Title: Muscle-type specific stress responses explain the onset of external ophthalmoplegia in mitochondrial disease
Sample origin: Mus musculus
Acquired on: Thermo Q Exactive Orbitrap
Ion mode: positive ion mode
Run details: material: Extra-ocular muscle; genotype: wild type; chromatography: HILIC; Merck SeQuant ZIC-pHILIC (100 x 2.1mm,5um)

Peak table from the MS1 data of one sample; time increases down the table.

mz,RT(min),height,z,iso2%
167.154,0.13,3.2e5,-,-
104.071,0.48,1.1e6,-,-
104.071,0.58,1.3e6,-,-
82.053,0.58,1.1e6,-,-
193.134,0.58,2.1e5,1,-
186.222,0.68,2.4e5,-,-
329.005,0.72,4.6e5,-,-
104.071,0.74,1.7e6,-,-
114.066,0.74,1.3e6,-,-
82.053,0.74,1.0e6,-,-
331.002,0.74,1.3e5,-,-
228.232,0.74,1.2e5,-,-
104.107,0.78,2.4e5,-,-
241.154,0.86,2.5e5,-,-
239.139,1.02,1.8e6,-,-
104.071,1.04,1.6e6,-,-
144.982,1.16,4.7e5,-,-
234.077,1.16,4.2e5,-,-
240.142,1.16,2.5e5,-,-
146.980,1.16,2.0e5,-,-
313.175,1.16,1.4e5,-,-
212.091,1.16,1.2e5,-,-
144.982,1.26,4.0e5,-,-
104.071,1.28,1.7e6,-,-
118.083,1.42,1.0e5,-,-
132.077,1.62,1.4e5,-,-
104.071,1.64,1.6e6,-,-
58.065,1.64,1.4e5,-,-
74.098,1.70,9.7e4,-,-
250.051,1.76,5.4e5,-,-
144.982,1.76,4.2e5,1,-
104.070,1.84,1.8e6,-,-
520.355,1.90,1.3e5,-,-
256.165,1.90,1.3e5,-,-
290.189,1.92,3.3e5,3,-
425.398,1.92,1.9e5,-,-
323.527,1.92,1.6e5,-,-
384.582,1.92,1.4e5,3,-
328.200,1.92,1.3e5,3,-
434.780,1.94,6.5e5,2,-
350.206,1.94,4.9e5,2,-
411.383,1.94,4.0e5,1,-
442.425,1.94,2.8e5,-,-
475.297,1.94,2.4e5,-,-
492.296,1.94,2.4e5,-,-
491.796,1.94,2.4e5,-,-
455.409,1.94,2.3e5,-,-
598.540,1.94,1.8e5,-,-
384.355,1.94,1.3e5,-,-
332.185,1.94,1.2e5,-,-
470.456,1.94,1.0e5,-,-
742.499,1.96,1.7e6,1,14
492.323,1.96,8.1e5,1,-
294.861,1.96,1.7e5,-,-
514.446,1.96,1.6e5,-,-
472.330,1.96,1.3e5,-,-
708.511,1.96,1.2e5,-,-
560.381,1.96,1.1e5,-,-
357.214,1.97,3.9e5,-,-
528.461,1.97,2.0e5,-,-
736.540,1.97,1.7e5,-,-
467.409,1.97,1.3e5,-,-
398.371,1.97,1.2e5,-,-
499.435,1.97,1.1e5,-,-
491.292,1.97,1.1e5,-,-
512.467,1.97,9.4e4,-,-
444.298,1.99,7.9e5,1,-
488.324,1.99,7.4e5,1,-
442.388,1.99,4.8e5,1,-
498.803,1.99,4.7e5,-,-
414.394,1.99,4.0e5,-,-
470.420,1.99,3.7e5,-,-
416.373,1.99,3.1e5,-,-
400.272,1.99,3.0e5,-,-
441.393,1.99,2.9e5,-,-
484.788,1.99,2.1e5,-,-
498.451,1.99,2.1e5,-,-
79.494,2.01,1.7e6,-,-
473.191,2.01,1.6e6,-,-
663.453,2.01,1.5e6,-,-
515.289,2.01,1.2e6,1,-
441.788,2.01,1.1e6,1,-
79.607,2.01,1.0e6,-,-
369.336,2.01,6.2e5,1,-
755.493,2.01,4.9e5,1,-
456.404,2.01,4.4e5,-,-
400.378,2.01,4.0e5,-,-
548.345,2.01,3.7e5,-,-
500.430,2.01,2.9e5,-,-
444.404,2.01,2.8e5,-,-
641.376,2.01,2.6e5,-,-
472.436,2.01,2.6e5,-,-
484.435,2.01,2.6e5,-,-
463.147,2.01,2.1e5,-,-
178.865,2.01,1.9e5,-,-
484.399,2.01,1.6e5,-,-
75.606,2.01,1.4e5,-,-
730.463,2.03,1.8e6,1,-
532.316,2.03,1.2e6,1,-
585.317,2.03,8.5e5,1,-
746.457,2.03,7.1e5,1,-
307.129,2.03,6.8e5,-,-
383.351,2.03,6.4e5,-,-
397.367,2.03,5.2e5,-,-
386.362,2.03,4.7e5,-,-
428.409,2.03,4.7e5,-,-
372.240,2.03,4.4e5,-,-
428.372,2.03,4.2e5,-,-
453.393,2.03,2.7e5,-,-
259.169,2.03,2.5e5,-,-
530.347,2.03,2.1e5,-,-
458.420,2.03,1.9e5,-,-
416.267,2.05,9.7e5,1,-
712.452,2.05,8.9e5,1,-
355.320,2.05,8.5e5,-,-
427.378,2.05,6.5e5,-,-
532.350,2.05,5.2e5,1,-
399.347,2.05,4.5e5,-,-
425.363,2.05,3.9e5,-,-
379.320,2.05,3.5e5,-,-
486.415,2.05,3.4e5,-,-
472.399,2.05,3.1e5,-,-
713.963,2.05,1.8e5,-,-
59.573,2.05,1.7e5,-,-
409.368,2.05,1.6e5,-,-
327.289,2.07,2.0e6,1,-
714.520,2.07,1.9e6,-,-
714.533,2.07,1.9e6,1,-
141.066,2.07,1.6e6,-,-
341.305,2.07,1.5e6,1,-
460.293,2.07,1.1e6,-,-
664.456,2.07,9.1e5,-,-
590.426,2.07,8.8e5,1,-
529.254,2.07,8.4e5,-,-
714.552,2.07,6.9e5,1,-
442.289,2.07,6.7e5,2,-
178.615,2.07,6.0e5,-,-
353.305,2.07,5.6e5,-,-
511.303,2.07,4.2e5,-,-
473.317,2.07,3.9e5,-,-
499.305,2.07,3.8e5,-,-
444.368,2.07,3.8e5,-,-
554.176,2.07,3.1e5,-,-
728.447,2.07,2.8e5,-,-
367.321,2.07,2.7e5,-,-
205.122,2.07,2.3e5,-,-
403.232,2.07,2.1e5,-,-
502.410,2.07,2.1e5,-,-
75.607,2.07,1.9e5,-,-
485.289,2.09,2.3e6,-,-
358.294,2.09,9.8e5,-,-
391.284,2.09,9.6e5,-,-
343.284,2.09,9.2e5,-,-
510.318,2.09,6.3e5,-,-
383.315,2.09,6.0e5,-,-
414.357,2.09,5.9e5,-,-
462.146,2.09,5.8e5,-,-
714.605,2.09,5.4e5,-,-
397.331,2.09,4.6e5,-,-
428.337,2.09,4.6e5,-,-
547.402,2.09,4.4e5,-,-
474.194,2.09,4.4e5,-,-
531.408,2.09,4.0e5,-,-
490.344,2.09,3.7e5,-,-
388.342,2.09,3.7e5,-,-
419.315,2.09,3.5e5,-,-
458.384,2.09,3.5e5,-,-
472.363,2.09,3.1e5,-,-
714.977,2.09,3.0e5,-,-
719.422,2.09,2.9e5,-,-
443.373,2.09,2.0e5,-,-
253.252,2.11,1.9e6,1,-
303.231,2.11,1.5e6,-,-
344.316,2.11,1.2e6,-,-
400.341,2.11,6.2e5,-,-
309.278,2.11,6.0e5,-,-
358.331,2.11,5.1e5,-,-
742.636,2.11,5.0e5,-,-
636.592,2.11,4.9e5,-,-
95.085,2.11,3.7e5,-,-
411.346,2.11,3.6e5,-,-
323.294,2.11,2.9e5,-,-
581.291,2.11,2.5e5,-,-
147.080,2.11,2.4e5,-,-
496.420,2.11,2.4e5,-,-
395.315,2.11,2.2e5,-,-
296.230,2.13,1.5e6,-,-
585.374,2.13,9.0e5,-,-
386.326,2.13,7.5e5,-,-
372.310,2.13,7.1e5,-,-
270.243,2.13,6.2e5,-,-
321.315,2.13,5.5e5,-,-
468.389,2.13,5.3e5,-,-
458.311,2.13,4.8e5,-,-
408.368,2.13,3.5e5,-,-
381.337,2.13,3.3e5,-,-
55.812,2.13,3.3e5,-,-
439.379,2.13,3.2e5,-,-
372.293,2.13,2.5e5,-,-
263.237,2.15,2.1e6,1,-
366.373,2.15,1.0e6,-,-
325.274,2.15,9.4e5,-,-
235.205,2.15,7.5e5,-,-
225.221,2.15,5.2e5,-,-
430.352,2.15,4.4e5,-,-
307.263,2.15,4.4e5,-,-
390.285,2.15,3.6e5,-,-
277.216,2.17,1.9e6,1,-
246.152,2.17,1.5e6,-,-
450.379,2.17,1.3e6,1,-
341.268,2.17,1.1e6,-,-
399.250,2.17,6.0e5,-,-
364.248,2.17,5.2e5,-,-
408.278,2.17,4.9e5,-,-
378.263,2.17,4.5e5,-,-
415.341,2.17,4.1e5,-,-
335.294,2.17,3.1e5,-,-
315.253,2.19,2.3e6,1,-
283.263,2.19,2.1e6,-,-
502.373,2.19,1.7e6,1,-
299.221,2.19,1.4e6,-,-
384.772,2.19,1.4e6,2,-
341.232,2.19,1.3e6,-,-
344.243,2.19,1.2e6,-,-
316.248,2.19,1.2e6,-,-
444.331,2.19,1.2e6,1,-
354.336,2.19,1.2e6,-,-
323.258,2.19,1.1e6,-,-
546.400,2.19,1.1e6,-,-
331.248,2.19,1.1e6,-,-
257.211,2.19,1.0e6,-,-
438.378,2.19,1.0e6,-,-
460.254,2.19,9.4e5,-,-
346.258,2.19,9.2e5,-,-
337.273,2.19,8.5e5,-,-
526.313,2.19,8.0e5,-,-
371.315,2.19,7.7e5,-,-
245.226,2.19,7.4e5,-,-
427.305,2.19,7.1e5,-,-
369.300,2.19,6.6e5,-,-
486.293,2.19,6.6e5,-,-
301.237,2.19,6.5e5,-,-
482.405,2.19,6.3e5,-,-
308.295,2.19,5.9e5,-,-
429.321,2.19,5.7e5,-,-
526.431,2.19,5.5e5,-,-
388.306,2.19,5.4e5,-,-
404.264,2.19,5.2e5,-,-
412.290,2.19,5.1e5,-,-
498.319,2.19,4.9e5,-,-
411.310,2.19,4.9e5,-,-
351.289,2.19,4.8e5,-,-
396.259,2.19,4.0e5,-,-
366.204,2.19,3.9e5,-,-
326.269,2.19,3.9e5,-,-
425.289,2.19,3.8e5,-,-
418.352,2.19,3.8e5,-,-
637.595,2.19,3.6e5,-,-
440.300,2.19,3.6e5,-,-
381.299,2.19,3.6e5,-,-
512.415,2.19,3.4e5,-,-
418.316,2.19,3.2e5,-,-
462.357,2.19,2.9e5,-,-
71.085,2.19,2.9e5,-,-
311.221,2.21,2.2e6,1,-
355.368,2.21,2.1e6,1,-
599.390,2.21,2.0e6,-,-
458.347,2.21,1.9e6,1,-
357.311,2.21,1.5e6,-,-
462.342,2.21,1.5e6,1,-
281.211,2.21,1.4e6,-,-
332.279,2.21,1.3e6,-,-
414.321,2.21,1.3e6,1,-
381.202,2.21,1.2e6,-,-
325.139,2.21,1.0e6,-,-
328.248,2.21,9.4e5,-,-
293.247,2.21,8.2e5,-,-
380.337,2.21,8.0e5,-,-
380.183,2.21,7.3e5,-,-
339.253,2.21,6.7e5,-,-
437.265,2.21,6.4e5,-,-
374.254,2.21,5.9e5,-,-
424.363,2.21,5.8e5,-,-
265.216,2.21,5.7e5,-,-
344.222,2.21,5.6e5,-,-
334.295,2.21,5.4e5,-,-
300.253,2.21,5.2e5,-,-
325.201,2.21,5.2e5,-,-
350.305,2.21,5.1e5,-,-
414.285,2.21,4.8e5,-,-
290.142,2.21,4.2e5,-,-
402.321,2.21,4.2e5,-,-
371.279,2.21,4.0e5,-,-
368.315,2.21,4.0e5,-,-
460.363,2.21,3.9e5,-,-
451.318,2.21,3.8e5,-,-
354.227,2.21,3.5e5,-,-
83.085,2.21,3.1e5,-,-
317.269,2.23,1.9e6,-,-
283.227,2.23,1.6e6,-,-
271.190,2.23,1.4e6,-,-
253.180,2.23,1.3e6,-,-
328.284,2.23,1.2e6,-,-
446.347,2.23,1.1e6,1,-
300.289,2.23,9.6e5,-,-
334.310,2.23,8.5e5,-,-
339.289,2.23,8.1e5,-,-
360.310,2.23,7.8e5,-,-
295.190,2.23,6.9e5,-,-
337.237,2.23,6.8e5,-,-
374.289,2.23,6.0e5,-,-
647.644,2.23,5.5e5,-,-
263.200,2.23,5.3e5,-,-
319.227,2.23,4.5e5,-,-
261.221,2.23,4.3e5,-,-
442.316,2.23,4.3e5,-,-
482.324,2.23,4.2e5,-,-
388.331,2.23,4.1e5,-,-
324.202,2.23,3.9e5,-,-
400.305,2.23,3.3e5,-,-
359.279,2.23,3.1e5,-,-
346.295,2.25,2.0e6,1,-
309.206,2.25,1.6e6,-,-
420.332,2.25,1.2e6,-,-
356.288,2.25,9.2e5,-,-
229.180,2.25,9.1e5,-,-
297.206,2.25,8.7e5,-,-
394.352,2.25,7.5e5,-,-
300.217,2.25,7.2e5,-,-
327.216,2.25,6.3e5,-,-
267.268,2.25,4.7e5,-,-
57.070,2.25,4.5e5,-,-
385.295,2.25,4.0e5,-,-
353.268,2.25,3.7e5,-,-
319.284,2.25,3.5e5,-,-
362.290,2.26,2.0e6,-,-
357.300,2.26,1.7e6,-,-
349.314,2.26,1.6e6,-,-
293.211,2.26,1.6e6,-,-
295.263,2.26,1.4e6,-,-
251.200,2.26,1.1e6,-,-
368.264,2.26,9.7e5,-,-
321.206,2.26,8.4e5,-,-
287.222,2.26,8.3e5,-,-
265.252,2.26,8.1e5,-,-
392.337,2.26,7.5e5,-,-
370.295,2.26,7.4e5,-,-
350.326,2.26,7.3e5,-,-
269.247,2.26,7.2e5,-,-
404.227,2.26,7.1e5,-,-
342.263,2.26,7.0e5,-,-
337.201,2.26,6.7e5,-,-
329.232,2.26,6.3e5,-,-
422.347,2.26,6.2e5,-,-
338.232,2.26,6.0e5,-,-
445.316,2.26,5.8e5,-,-
340.248,2.26,5.6e5,-,-
321.242,2.26,5.3e5,-,-
403.305,2.26,5.1e5,-,-
146.081,2.26,4.7e5,-,-
376.233,2.26,4.3e5,-,-
338.320,2.26,4.0e5,-,-
314.269,2.28,2.0e6,1,-
354.248,2.28,1.6e6,-,-
375.310,2.28,1.6e6,-,-
619.613,2.28,1.3e6,-,-
298.274,2.28,1.2e6,-,-
358.258,2.28,1.2e6,-,-
524.298,2.28,1.1e6,-,-
243.195,2.28,1.1e6,-,-
320.207,2.28,8.3e5,-,-
308.222,2.28,8.1e5,-,-
267.232,2.28,7.9e5,-,-
304.212,2.28,7.7e5,-,-
460.327,2.28,7.5e5,-,-
601.334,2.28,7.5e5,-,-
372.274,2.28,6.7e5,-,-
275.200,2.28,6.4e5,-,-
600.393,2.28,6.4e5,-,-
339.208,2.28,5.7e5,-,-
423.274,2.28,5.2e5,-,-
273.206,2.28,5.1e5,-,-
312.253,2.28,4.8e5,-,-
376.269,2.28,4.6e5,-,-
310.237,2.28,4.2e5,-,-
284.266,2.28,4.1e5,-,-
356.243,2.28,3.8e5,-,-
296.258,2.30,2.0e6,-,-
345.263,2.30,1.9e6,-,-
257.175,2.30,1.6e6,-,-
273.169,2.30,1.5e6,-,-
239.164,2.30,1.5e6,-,-
272.186,2.30,1.4e6,-,-
337.329,2.30,1.3e6,-,-
372.347,2.30,1.2e6,-,-
360.274,2.30,1.1e6,-,-
370.258,2.30,1.1e6,-,-
331.204,2.30,1.1e6,-,-
288.217,2.30,1.1e6,-,-
343.248,2.30,1.1e6,-,-
